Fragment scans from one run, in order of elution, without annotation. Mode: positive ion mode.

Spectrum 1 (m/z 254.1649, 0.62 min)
195.1135 (100), 167.1170 (33), 196.1175 (25), 125.0709 (14), 254.1620 (11), 194.1289 (8), 98.0614 (6), 168.1228 (6), 197.1200 (6), 166.1281 (5), 234.9564 (4), 209.0809 (4), 122.0989 (3), 212.1335 (3), 246.7307 (3), 70.0629 (3), 138.0836 (3), 220.0979 (2), 169.1320 (2), 210.1422 (2), 142.0991 (2), 196.9041 (2)

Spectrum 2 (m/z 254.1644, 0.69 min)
195.1133 (100), 125.0732 (20), 167.1194 (17), 196.1140 (15), 194.1242 (8), 254.1647 (8), 98.0585 (7), 122.0952 (5), 234.9541 (4), 166.1363 (3), 126.0761 (3), 198.9306 (3), 168.1201 (3), 70.9054 (3), 70.0599 (2), 72.0803 (2), 154.0757 (2), 153.0618 (2), 199.9658 (2)

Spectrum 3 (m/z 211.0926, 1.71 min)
168.0677 (100), 183.0918 (34), 196.0631 (28), 110.0693 (21), 169.0723 (21), 197.0681 (17), 138.1310 (10), 70.0601 (10), 140.0554 (10), 156.0771 (8), 155.0797 (8), 83.9746 (8), 204.0522 (8), 108.0808 (7), 120.0513 (7), 162.1030 (7), 209.0539 (7), 83.0603 (7), 91.0572 (6), 137.0692 (6), 207.1321 (5), 142.0539 (5)

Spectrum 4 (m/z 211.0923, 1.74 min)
168.0684 (100), 196.0625 (64), 183.0938 (40), 110.0707 (29), 197.0627 (24), 169.0764 (20), 182.0880 (16), 175.1281 (14), 181.0653 (13), 168.9831 (12), 208.1054 (12), 111.0497 (11), 123.0801 (11), 184.0947 (11), 157.0783 (10), 167.0580 (10), 176.1164 (10), 142.0576 (10), 166.0626 (9), 83.0600 (9), 158.9934 (9), 144.0664 (8)

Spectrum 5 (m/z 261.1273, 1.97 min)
107.0503 (100), 155.0792 (42), 154.0742 (32), 156.0830 (15), 91.0510 (14), 136.0751 (13), 153.0656 (10), 84.0739 (9), 79.0491 (9), 147.0479 (9), 86.0905 (9), 98.0438 (8), 219.1161 (8), 70.0601 (8), 186.0221 (7), 95.0474 (7), 97.0777 (7), 237.9502 (7), 146.0497 (7), 116.0760 (7), 183.1470 (7), 94.0681 (6)

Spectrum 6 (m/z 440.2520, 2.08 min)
212.1019 (100), 183.1475 (63), 196.0599 (53), 229.1564 (51), 184.1084 (48), 169.1360 (30), 211.1385 (29), 325.1857 (27), 244.1565 (26), 310.1486 (25), 326.2055 (24), 195.0714 (24), 167.0863 (22), 116.0669 (21), 230.1151 (20), 327.1672 (20), 201.1222 (19), 125.0749 (17), 213.0989 (16), 70.0630 (16), 227.1008 (15), 197.1591 (15)

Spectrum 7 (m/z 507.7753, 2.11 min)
217.1196 (100), 314.1721 (69), 266.1219 (68), 363.1715 (46), 235.1175 (34), 328.1826 (32), 474.2067 (31), 345.1682 (29), 155.0906 (25), 110.0724 (23), 315.1766 (22), 272.1344 (21), 446.2099 (20), 246.1297 (17), 346.1429 (17), 244.1274 (16), 237.1114 (16), 209.0982 (16), 473.2256 (16), 213.1252 (15), 208.1057 (15), 337.1925 (15)

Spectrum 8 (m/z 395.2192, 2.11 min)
266.1248 (100), 217.1169 (79), 110.0693 (74), 155.0908 (42), 249.1018 (31), 302.1616 (21), 181.1000 (21), 221.0983 (16), 248.1130 (15), 335.1846 (15), 209.0910 (15), 218.1211 (15), 316.1701 (15), 300.1484 (14), 195.1136 (13), 210.1255 (13), 111.0768 (12), 328.1355 (12), 183.1509 (12), 297.1509 (11), 334.1999 (11), 159.0742 (11)

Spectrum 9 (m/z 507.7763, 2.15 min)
217.1181 (100), 314.1728 (72), 363.1776 (43), 474.2077 (35), 266.1255 (34), 346.1523 (31), 345.1675 (21), 191.0831 (19), 237.1186 (19), 446.2093 (19), 110.0705 (17), 155.0905 (16), 328.1771 (13), 315.1722 (13), 249.1001 (12), 208.1119 (12), 70.0619 (9), 473.2231 (9), 209.0981 (9), 181.1009 (9), 195.1160 (9), 235.1199 (9)

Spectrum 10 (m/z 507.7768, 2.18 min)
217.1179 (100), 314.1725 (53), 363.1758 (44), 266.1241 (38), 474.2143 (29), 345.1676 (27), 346.1539 (25), 155.0916 (23), 208.1063 (23), 110.0696 (22), 237.1172 (19), 473.2212 (19), 249.0981 (15), 218.1208 (15), 235.1186 (14), 181.0979 (12), 475.2110 (12), 209.0952 (12), 446.2180 (11), 296.1569 (11), 246.1207 (11), 491.2354 (11)

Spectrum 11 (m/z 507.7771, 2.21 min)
217.1174 (100), 314.1732 (62), 363.1800 (61), 345.1642 (48), 110.0711 (48), 266.1241 (41), 474.2001 (40), 155.0877 (31), 213.1243 (27), 237.1171 (27), 315.1752 (24), 235.1157 (21), 346.1663 (21), 300.1446 (20), 208.1131 (19), 209.0925 (18), 446.2138 (18), 265.1133 (16), 70.0634 (15), 491.2421 (15), 86.0965 (15), 195.1181 (15)

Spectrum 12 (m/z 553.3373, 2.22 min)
244.1302 (100), 211.1450 (32), 245.1329 (19), 183.1490 (17), 147.0767 (10), 227.1050 (5), 229.1541 (5), 212.1460 (4), 553.3337 (3), 310.2148 (3), 311.2163 (3), 440.2472 (3), 292.2045 (3), 343.1957 (3), 246.1369 (3), 169.1342 (3), 130.0453 (3), 197.1330 (2)

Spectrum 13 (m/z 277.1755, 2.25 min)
183.1481 (100), 211.1443 (69), 169.1339 (67), 70.0624 (50), 130.0502 (31), 147.0766 (24), 227.1037 (20), 98.0588 (19), 86.0927 (18), 84.0465 (16), 170.1370 (11), 244.1302 (10), 71.0656 (10), 228.1714 (9), 194.1218 (9), 184.1560 (8), 196.0559 (8), 151.1250 (7), 165.1386 (7), 87.0989 (6), 102.0897 (6), 149.0825 (6)

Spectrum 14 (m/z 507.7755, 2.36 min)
217.1171 (100), 314.1731 (64), 346.1476 (50), 474.2030 (41), 363.1686 (39), 300.1479 (34), 263.1367 (30), 181.1000 (30), 191.0809 (26), 328.1686 (25), 345.1611 (24), 443.2266 (24), 266.1277 (23), 183.1513 (22), 208.1056 (21), 110.0666 (21), 195.1198 (20), 116.0691 (17), 246.1249 (17), 249.1070 (17), 446.2062 (17), 209.0899 (16)

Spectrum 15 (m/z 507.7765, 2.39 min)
217.1177 (100), 314.1734 (93), 266.1234 (63), 474.2168 (57), 181.0984 (44), 328.1696 (44), 300.1432 (38), 346.1447 (32), 155.0932 (31), 110.0712 (28), 208.1088 (28), 191.0829 (27), 473.2198 (27), 235.1132 (26), 363.1748 (26), 70.0627 (24), 169.1407 (23), 245.0968 (23), 345.1674 (22), 283.1289 (22), 228.1090 (21), 272.1336 (21)

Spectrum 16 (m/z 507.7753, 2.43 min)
217.1188 (100), 314.1720 (26), 474.2178 (25), 246.1211 (24), 363.1773 (24), 181.0979 (22), 491.2320 (21), 266.1296 (19), 208.1043 (19), 110.0729 (18), 328.6913 (18), 155.0959 (16), 229.1505 (16), 263.1441 (16), 337.1869 (16), 342.1849 (15), 213.1263 (15), 167.1102 (14), 318.1562 (14), 159.0866 (14), 227.1166 (13), 310.1891 (13)

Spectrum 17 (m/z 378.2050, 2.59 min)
229.1563 (100), 157.0615 (84), 167.0831 (75), 212.1038 (69), 70.0623 (66), 203.0635 (54), 309.1454 (47), 86.0943 (38), 184.1128 (27), 120.0831 (26), 217.1299 (23), 308.1606 (23), 110.0245 (20), 354.1654 (20), 87.0989 (18), 300.1169 (18), 139.0866 (18), 239.1482 (18), 185.1104 (17), 201.1213 (17), 195.0709 (16), 175.0715 (15)

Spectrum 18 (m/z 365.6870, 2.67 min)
167.0821 (100), 217.1383 (26), 244.1695 (25), 245.1351 (17), 120.0840 (14), 70.0607 (14), 147.1171 (12), 130.0816 (12), 139.0914 (12), 94.0619 (11), 296.0649 (10), 129.1051 (10), 155.0955 (10), 304.1698 (10), 199.1199 (10), 260.0832 (10), 84.0437 (9), 234.1310 (9), 349.6890 (9), 258.0928 (9), 213.1564 (8), 299.1879 (8)

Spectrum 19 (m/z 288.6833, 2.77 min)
110.0711 (100), 178.1352 (93), 223.1575 (70), 95.0612 (18), 251.1545 (18), 161.0698 (13), 193.1443 (13), 158.0545 (12), 149.1056 (12), 224.1573 (11), 252.1573 (11), 70.0627 (9), 116.0687 (9), 72.0751 (8), 151.0879 (8), 177.0905 (7), 184.0710 (7), 270.2021 (7), 234.1169 (7), 86.0964 (7), 138.0709 (7), 83.0542 (7)

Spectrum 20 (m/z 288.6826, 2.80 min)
110.0709 (100), 223.1558 (62), 178.1343 (30), 179.1410 (18), 251.1483 (16), 116.0697 (11), 70.0640 (11), 181.1083 (10), 111.0734 (9), 224.1630 (7), 206.1249 (6), 93.0385 (5), 220.0796 (5), 188.0424 (5), 128.0511 (4), 132.0856 (4), 229.1447 (4), 160.1046 (4), 177.0906 (4), 145.0475 (4), 270.1918 (4), 107.0561 (4)

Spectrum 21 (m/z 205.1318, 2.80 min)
159.0665 (100), 172.0763 (34), 158.0626 (24), 162.0564 (19), 175.0657 (15), 173.0795 (14), 160.0712 (12), 146.0587 (11), 186.0882 (8), 145.0518 (7), 203.1244 (6), 157.0065 (6), 189.0772 (5), 144.0449 (5), 136.0264 (4), 164.0728 (4)

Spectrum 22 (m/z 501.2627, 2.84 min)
230.1136 (100), 183.1509 (34), 155.0821 (27), 233.1293 (19), 337.2273 (19), 229.0996 (14), 213.0876 (12), 252.1397 (12), 231.1167 (12), 70.0623 (11), 318.1447 (10), 136.0769 (9), 245.1306 (9), 365.2177 (8), 301.1931 (8), 217.1340 (7), 268.1630 (7), 261.1230 (7), 240.1719 (7), 218.1332 (6), 188.1032 (6), 184.1459 (6)

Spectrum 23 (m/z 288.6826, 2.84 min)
110.0705 (100), 223.1552 (71), 178.1319 (60), 251.1528 (34), 116.0723 (19), 179.1353 (17), 224.1644 (12), 166.0628 (11), 252.1574 (9), 202.1246 (9), 111.0825 (8), 195.1198 (8), 272.1861 (8), 190.1129 (7), 70.0632 (7), 270.1935 (6), 211.0955 (6), 71.0667 (6), 95.0562 (6), 129.0557 (6), 165.9724 (5), 207.1504 (5)

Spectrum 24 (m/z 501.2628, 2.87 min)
230.1136 (100), 155.0807 (50), 213.0870 (28), 337.2272 (25), 136.0733 (23), 217.1358 (22), 261.1297 (22), 245.1351 (16), 301.1920 (16), 183.1506 (16), 70.0607 (15), 338.2238 (14), 231.1155 (14), 233.1254 (14), 252.1350 (14), 204.1409 (9), 302.1410 (9), 408.1876 (9), 133.0631 (8), 224.1440 (8), 409.1881 (8), 234.1339 (7)

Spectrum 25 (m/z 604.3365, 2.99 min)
217.1335 (100), 167.0839 (54), 245.1286 (52), 340.1325 (34), 218.1352 (25), 604.3400 (23), 263.1400 (19), 360.1912 (16), 215.0868 (15), 70.0632 (14), 330.6805 (11), 325.1632 (10), 312.1472 (10), 203.1060 (9), 168.0893 (9), 257.0900 (9), 185.1708 (8), 227.1131 (8), 258.0925 (8), 341.1299 (8), 133.0863 (7), 158.0544 (7)

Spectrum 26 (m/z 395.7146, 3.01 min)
217.1337 (100), 70.0632 (44), 261.1236 (40), 245.1323 (38), 136.0759 (38), 155.0809 (29), 120.0794 (28), 233.1312 (25), 229.1629 (19), 302.1497 (19), 148.0722 (18), 387.1919 (18), 127.0864 (17), 197.1295 (14), 152.0779 (14), 287.0857 (13), 290.1466 (12), 239.0525 (11), 182.0960 (10), 239.1215 (10), 84.0855 (10), 98.0535 (10)

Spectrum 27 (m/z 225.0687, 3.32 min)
179.0605 (100), 207.0567 (31), 180.0651 (19), 225.0652 (17), 178.0348 (9), 152.0506 (7), 170.0562 (7), 182.0784 (6), 153.0477 (6), 171.0628 (5), 197.0709 (5), 218.8703 (5), 143.0504 (4), 189.9718 (4), 195.0480 (3), 218.9929 (3), 214.0781 (3), 181.0735 (3), 208.0499 (3), 123.0092 (3), 130.0347 (3), 209.0624 (2)

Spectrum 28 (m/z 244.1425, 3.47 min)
159.0666 (100), 172.0761 (48), 184.0718 (36), 160.0719 (33), 176.0693 (22), 173.0724 (22), 198.0927 (22), 216.1066 (22), 130.0711 (17), 145.0523 (17), 217.1010 (16), 103.0512 (15), 157.0381 (14), 154.0649 (13), 175.0710 (13), 183.0625 (13), 212.1066 (13), 158.0628 (12), 186.0675 (12), 189.0855 (12), 197.0829 (11), 226.1148 (11)

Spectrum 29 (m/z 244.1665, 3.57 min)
244.1700 (100), 159.0687 (43), 172.0735 (29), 242.1507 (19), 160.0761 (16), 186.0557 (13), 184.0780 (13), 158.0567 (12), 200.0707 (9), 173.0842 (8), 199.0748 (7), 224.1355 (7), 195.0661 (7), 116.9979 (6), 130.0713 (6), 168.0728 (5), 188.0966 (5), 175.0605 (5), 176.0655 (5), 194.0881 (5), 213.1096 (4)

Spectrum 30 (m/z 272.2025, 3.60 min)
272.2006 (100), 270.1838 (54), 172.0732 (51), 159.0691 (36), 184.0750 (33), 185.0892 (29), 185.9959 (9), 175.0665 (7), 126.0108 (7), 154.0573 (7), 224.1261 (7), 144.0770 (7), 145.0244 (6), 198.0861 (6), 200.1105 (6), 121.1081 (6), 146.0625 (6), 226.1728 (5), 162.0622 (5), 93.8950 (5), 201.0583 (5), 265.1133 (5)

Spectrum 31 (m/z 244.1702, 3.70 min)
244.1691 (100), 159.0677 (68), 172.0753 (25), 184.0765 (23), 175.0633 (8), 185.0846 (7), 242.1554 (6), 173.0871 (4), 186.0873 (4), 130.0640 (4), 200.1103 (4), 160.0721 (4), 109.0170 (4), 162.0574 (4), 146.0624 (4), 158.0647 (4), 107.0956 (3), 182.0701 (3), 189.0682 (3), 188.0724 (3), 120.0441 (3), 147.0733 (3)

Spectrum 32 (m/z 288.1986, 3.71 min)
286.1771 (100), 270.1807 (82), 175.0595 (66), 159.0672 (61), 172.0710 (50), 184.0723 (46), 198.0909 (43), 174.0658 (27), 271.1877 (27), 160.0699 (25), 186.0872 (25), 162.0618 (23), 188.0723 (22), 200.0732 (21), 210.0962 (21), 173.0759 (19), 216.0601 (19), 158.0680 (19), 241.1129 (18), 116.0483 (18), 120.0441 (17), 156.0892 (17)

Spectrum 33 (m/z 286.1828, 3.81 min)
286.1797 (100), 270.1898 (54), 159.0689 (40), 198.0899 (33), 184.0754 (26), 172.0752 (19), 186.0647 (18), 175.0669 (17), 174.0516 (12), 183.0711 (11), 188.0752 (9), 130.0679 (9), 228.1567 (8), 146.0606 (7), 160.0704 (7), 156.0814 (7), 201.0765 (7), 158.0618 (7), 212.1031 (6), 134.0587 (5), 155.0559 (5), 162.0623 (5)

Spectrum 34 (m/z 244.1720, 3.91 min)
244.1701 (100), 159.0681 (85), 184.0754 (36), 242.1546 (35), 172.0761 (23), 185.0832 (15), 173.0792 (8), 158.0625 (8), 186.0834 (8), 160.0732 (7), 175.0597 (7), 168.0842 (6), 146.0567 (4), 145.0551 (4), 198.0938 (4), 197.0924 (2), 169.0880 (2), 162.0542 (2), 174.0585 (2), 177.9143 (2), 120.0439 (2), 177.0482 (2)

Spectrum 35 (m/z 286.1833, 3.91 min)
286.1839 (100), 159.0675 (69), 184.0758 (41), 198.0907 (31), 175.0619 (25), 183.0647 (20), 146.0627 (19), 186.0636 (17), 158.0634 (14), 174.0585 (13), 161.0738 (11), 162.0540 (11), 156.0734 (9), 201.0765 (9), 185.0792 (9), 172.0775 (8), 240.1431 (8), 212.1046 (8), 145.0556 (7), 199.0975 (6), 160.0708 (6), 200.0820 (6)

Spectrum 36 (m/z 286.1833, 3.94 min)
286.1802 (100), 159.0669 (62), 198.0908 (37), 184.0738 (22), 162.0532 (21), 158.0544 (13), 175.0680 (12), 160.0746 (12), 199.0951 (10), 183.0625 (10), 200.0763 (10), 240.1399 (10), 186.0828 (9), 196.0806 (9), 284.2021 (8), 171.0692 (7), 130.0641 (7), 174.0608 (6), 185.0864 (5), 212.1099 (5), 156.0813 (5), 141.0679 (5)

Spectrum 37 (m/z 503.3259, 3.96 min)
244.1708 (100), 260.1665 (37), 245.1726 (15), 153.1218 (8), 454.2575 (5), 242.1528 (5), 371.9152 (4), 261.1671 (4), 111.1236 (4), 159.0657 (3), 266.1313 (3), 154.1285 (3), 486.8702 (3), 215.1243 (3), 162.0460 (3), 246.1852 (2)

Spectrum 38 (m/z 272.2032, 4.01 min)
272.2006 (100), 270.1864 (38), 159.0690 (35), 184.0771 (22), 172.0742 (20), 185.0821 (12), 186.0853 (6), 198.0944 (5), 160.0727 (5), 200.1069 (3), 173.0763 (3), 199.0927 (2), 168.0800 (2), 175.0640 (2), 174.0853 (2), 163.0617 (1), 162.0480 (1), 130.0669 (1), 169.0835 (1), 147.0675 (1), 158.0640 (1), 212.1058 (1)

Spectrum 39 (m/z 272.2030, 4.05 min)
272.2007 (100), 270.1861 (49), 159.0677 (45), 184.0757 (32), 185.0813 (15), 172.0750 (15), 186.0875 (11), 168.0803 (7), 160.0707 (7), 175.0621 (6), 158.0610 (5), 173.0799 (5), 188.0661 (2), 214.1230 (2), 198.0875 (2), 174.0438 (1), 173.9574 (1), 118.0620 (1), 216.1069 (1)

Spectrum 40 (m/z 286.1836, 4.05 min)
286.1809 (100), 159.0657 (87), 198.0910 (62), 184.0748 (47), 175.0622 (41), 172.0743 (38), 186.0859 (32), 162.0567 (28), 146.0604 (20), 158.0593 (15), 188.0748 (13), 174.0537 (11), 199.0950 (11), 212.1104 (8), 183.0683 (8), 268.1676 (8), 160.0701 (8), 176.0725 (8), 240.1409 (8), 156.0809 (7), 200.0731 (6), 185.0921 (6)

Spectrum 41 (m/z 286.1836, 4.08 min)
286.1825 (100), 159.0683 (78), 198.0922 (46), 184.0765 (37), 162.0544 (35), 172.0755 (26), 188.0716 (21), 176.0677 (20), 183.0692 (20), 199.0939 (20), 175.0630 (19), 160.0719 (18), 158.0627 (18), 185.0823 (15), 146.0617 (11), 212.1037 (10), 284.2034 (10), 156.0803 (9), 202.0832 (8), 130.0665 (7), 270.1823 (7), 200.1020 (6)

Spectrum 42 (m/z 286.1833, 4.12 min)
286.1808 (100), 159.0681 (84), 198.0913 (42), 184.0771 (28), 175.0609 (26), 172.0758 (22), 158.0604 (19), 183.0669 (18), 162.0566 (13), 199.0946 (9), 176.0723 (9), 186.0754 (9), 146.0605 (8), 185.0857 (8), 240.1403 (8), 174.0524 (7), 200.0739 (7), 156.0789 (6), 160.0698 (6), 163.0622 (6), 171.0685 (6), 196.0759 (5)

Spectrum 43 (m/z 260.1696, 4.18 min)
260.1678 (100), 175.0646 (41), 188.0722 (11), 147.0683 (10), 146.0610 (8), 176.0671 (7), 189.0763 (2), 130.0658 (1), 162.0546 (1), 174.0537 (1), 133.0520 (1)

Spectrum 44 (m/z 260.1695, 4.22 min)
260.1669 (100), 175.0645 (38), 147.0683 (8), 188.0716 (8), 146.0603 (6), 176.0675 (6), 189.0759 (2), 162.0547 (1), 148.0716 (1)

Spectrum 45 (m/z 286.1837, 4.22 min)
286.1816 (100), 159.0683 (54), 198.0917 (33), 184.0754 (31), 162.0563 (25), 183.0690 (22), 175.0634 (20), 172.0778 (18), 240.1397 (12), 188.0691 (12), 185.0821 (9), 158.0586 (8), 199.0949 (8), 173.0840 (7), 212.1051 (6), 146.0596 (6), 186.0796 (6), 174.0549 (6), 160.0762 (5), 226.1203 (5), 176.0703 (5), 270.1893 (4)

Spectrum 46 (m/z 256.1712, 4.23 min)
175.0627 (100), 256.1722 (83), 186.0567 (80), 184.0760 (55), 159.0672 (50), 172.0764 (32), 188.0710 (28), 185.0809 (26), 146.0563 (23), 198.0962 (18), 202.0840 (16), 147.0737 (15), 160.0806 (12), 234.9447 (11), 120.0444 (10), 133.0545 (10), 189.0687 (9), 176.0691 (9), 202.1629 (9), 205.9506 (9), 132.0491 (8), 169.0829 (8)

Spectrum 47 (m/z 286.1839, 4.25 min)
286.1808 (100), 159.0676 (65), 198.0919 (42), 184.0746 (35), 175.0640 (25), 162.0560 (23), 172.0764 (17), 188.0702 (13), 183.0656 (12), 176.0690 (12), 185.0834 (11), 199.0955 (11), 158.0608 (11), 160.0751 (10), 186.0761 (8), 240.1376 (8), 174.0566 (7), 212.1042 (7), 226.1249 (6), 284.2021 (6), 146.0594 (6), 130.0639 (4)

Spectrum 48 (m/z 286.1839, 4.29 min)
286.1818 (100), 159.0689 (60), 184.0767 (44), 175.0636 (35), 198.0915 (35), 186.0859 (26), 172.0757 (21), 183.0686 (15), 162.0550 (14), 158.0603 (13), 199.0948 (12), 188.0718 (11), 185.0826 (10), 160.0706 (9), 146.0587 (8), 284.2018 (7), 130.0682 (7), 212.1074 (6), 240.1394 (6), 226.1230 (6), 176.0719 (6), 174.0577 (4)

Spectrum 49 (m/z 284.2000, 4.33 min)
198.0903 (100), 184.0754 (82), 159.0678 (55), 284.2012 (46), 172.0785 (36), 185.0836 (29), 175.0639 (27), 158.0590 (27), 186.0569 (26), 146.0610 (25), 183.0660 (21), 174.0530 (18), 188.0696 (17), 197.0849 (17), 212.1120 (13), 162.0523 (11), 145.0502 (11), 268.1658 (11), 176.0700 (10), 196.0745 (9), 199.0965 (9), 226.1261 (9)

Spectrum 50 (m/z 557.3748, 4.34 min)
270.1838 (100), 272.2022 (57), 288.1970 (40), 286.1827 (32), 271.1859 (29), 287.1859 (14), 289.2010 (9), 333.1312 (7), 346.8106 (6), 350.9179 (6), 159.0722 (6), 202.0811 (6), 299.2321 (6), 273.2055 (5), 300.2032 (5), 346.1462 (5), 314.2120 (5), 216.1073 (5), 298.2231 (5), 268.2257 (4), 277.1618 (4), 285.1884 (4)

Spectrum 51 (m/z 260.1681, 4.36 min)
260.1651 (100), 175.0625 (47), 186.0544 (30), 258.1486 (16), 147.0675 (11), 188.0702 (11), 176.0661 (7), 146.0597 (7), 189.0741 (4), 200.0713 (3), 159.0648 (2), 187.0569 (2), 158.0575 (2), 202.0869 (1), 162.0588 (1), 174.0517 (1), 190.0901 (1)

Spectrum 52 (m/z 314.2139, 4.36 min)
184.0741 (100), 159.0693 (80), 188.0724 (67), 172.0751 (65), 175.0608 (58), 176.0743 (48), 200.1042 (47), 298.2147 (43), 210.0995 (42), 198.1021 (39), 230.1203 (33), 156.0449 (32), 165.0213 (32), 174.0586 (32), 282.9002 (32), 196.0780 (31), 132.0417 (27), 146.0572 (26), 160.0748 (26), 183.0694 (26), 297.1958 (26), 129.0702 (25)

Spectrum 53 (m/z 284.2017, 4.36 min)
198.0918 (100), 184.0745 (94), 159.0671 (91), 284.1987 (41), 186.0578 (37), 172.0769 (32), 212.1070 (30), 183.0687 (29), 175.0636 (27), 158.0612 (27), 162.0548 (23), 185.0838 (22), 199.0971 (21), 176.0713 (20), 174.0538 (15), 240.1398 (13), 173.0815 (12), 171.0699 (11), 226.1228 (10), 210.0883 (10), 146.0566 (9), 197.0845 (8)

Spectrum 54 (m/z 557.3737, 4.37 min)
270.1846 (100), 272.2009 (86), 286.1813 (54), 288.1955 (40), 298.2186 (12), 289.1986 (11), 271.1871 (9), 273.2141 (5), 213.9576 (5), 437.1844 (5), 184.0799 (4), 287.1790 (4), 296.1967 (4), 159.0692 (4), 315.1505 (4), 172.0797 (3), 185.0886 (3), 274.1668 (3), 284.1882 (3), 234.0043 (3), 97.9590 (3)

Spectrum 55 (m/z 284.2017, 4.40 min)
159.0672 (100), 198.0918 (91), 184.0761 (81), 186.0571 (66), 172.0770 (44), 175.0636 (33), 183.0670 (33), 162.0553 (27), 212.1068 (27), 185.0820 (24), 158.0597 (21), 188.0725 (21), 284.1999 (19), 160.0761 (17), 174.0573 (15), 240.1419 (15), 200.0941 (13), 202.0890 (12), 146.0541 (10), 226.1277 (10), 130.0617 (9), 173.0790 (8)

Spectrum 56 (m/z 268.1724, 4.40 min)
184.0763 (100), 185.0836 (74), 159.0687 (38), 172.0765 (26), 168.0804 (20), 186.0902 (17), 198.0914 (11), 173.0820 (5), 199.0961 (4), 156.0805 (3), 158.0590 (3), 170.0616 (3), 145.0541 (3), 183.0680 (3), 160.0714 (2)

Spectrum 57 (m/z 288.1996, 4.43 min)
288.1977 (100), 286.1820 (40), 159.0686 (38), 198.0906 (18), 184.0762 (14), 175.0633 (14), 172.0757 (13), 162.0561 (13), 186.0867 (11), 160.0728 (7), 158.0598 (7), 188.0712 (5), 183.0678 (5), 199.0952 (4), 176.0691 (4), 173.0798 (4), 146.0623 (4), 240.1374 (3), 212.1072 (3), 185.0822 (3), 270.1834 (3), 174.0548 (3)

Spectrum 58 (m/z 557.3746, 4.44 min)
270.1865 (100), 286.1808 (59), 272.2027 (58), 288.1951 (49), 271.1896 (22), 287.1819 (20), 273.2033 (12), 172.0715 (6), 175.0610 (4), 357.0945 (4), 356.7935 (4), 197.1285 (3), 290.2108 (3), 289.1992 (3), 274.1671 (3), 160.0726 (3), 159.0717 (3), 190.0604 (3), 212.1157 (3), 419.1537 (3), 184.0797 (3), 297.2071 (3)

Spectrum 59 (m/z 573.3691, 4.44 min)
286.1818 (100), 288.1956 (30), 287.1857 (12), 289.2048 (8), 159.0686 (6), 162.0544 (5), 314.2010 (4), 270.1922 (4), 371.8545 (3), 274.2050 (3), 298.2208 (3), 342.9048 (3), 459.3126 (3), 422.9598 (2), 240.1482 (2), 551.8884 (2), 336.2217 (2), 333.9930 (2), 188.0709 (2)

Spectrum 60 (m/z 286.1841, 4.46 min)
286.1830 (100), 159.0686 (56), 198.0915 (47), 184.0765 (41), 175.0634 (24), 162.0551 (21), 172.0763 (20), 183.0703 (17), 185.0829 (17), 158.0600 (15), 188.0722 (11), 212.1078 (10), 199.0972 (10), 240.1411 (8), 176.0692 (7), 146.0594 (7), 160.0725 (6), 186.0808 (6), 174.0569 (5), 156.0817 (5), 226.1212 (5), 173.0806 (4)

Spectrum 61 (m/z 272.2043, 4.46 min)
272.2030 (100), 159.0682 (37), 270.1872 (36), 184.0764 (25), 185.0825 (19), 172.0770 (19), 175.0635 (8), 186.0905 (6), 160.0723 (4), 173.0819 (4), 168.0804 (3), 158.0601 (2), 198.0920 (2), 188.0694 (2), 147.0674 (2), 200.1069 (2), 130.0641 (1), 174.0831 (1), 120.0445 (1), 187.0962 (1), 169.0820 (1), 199.0979 (1)

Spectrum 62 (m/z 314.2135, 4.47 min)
314.2105 (100), 159.0669 (45), 172.0766 (22), 185.0847 (20), 160.0794 (19), 184.0754 (16), 296.1993 (12), 188.0689 (10), 214.1257 (9), 162.0537 (9), 158.0603 (7), 176.0688 (7), 173.0796 (7), 198.0868 (7), 175.0754 (6), 222.0869 (5), 312.2015 (5), 186.0833 (5), 170.0624 (4), 177.0740 (4), 199.0990 (4), 206.1612 (4)

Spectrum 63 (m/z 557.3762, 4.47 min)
286.1800 (100), 270.1848 (87), 272.2029 (66), 288.1985 (44), 271.1937 (18), 289.1943 (16), 273.2081 (16), 287.1812 (12), 184.0974 (5), 332.9805 (4), 159.0742 (4), 183.0611 (4), 284.2010 (4), 235.1664 (3), 274.1665 (3), 389.1863 (3), 160.0807 (3), 381.1304 (3), 342.7988 (3), 172.0716 (3), 348.1538 (3), 357.1790 (3)

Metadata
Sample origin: Pseudomonas aeruginosa
Acquired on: microTOF LC
Run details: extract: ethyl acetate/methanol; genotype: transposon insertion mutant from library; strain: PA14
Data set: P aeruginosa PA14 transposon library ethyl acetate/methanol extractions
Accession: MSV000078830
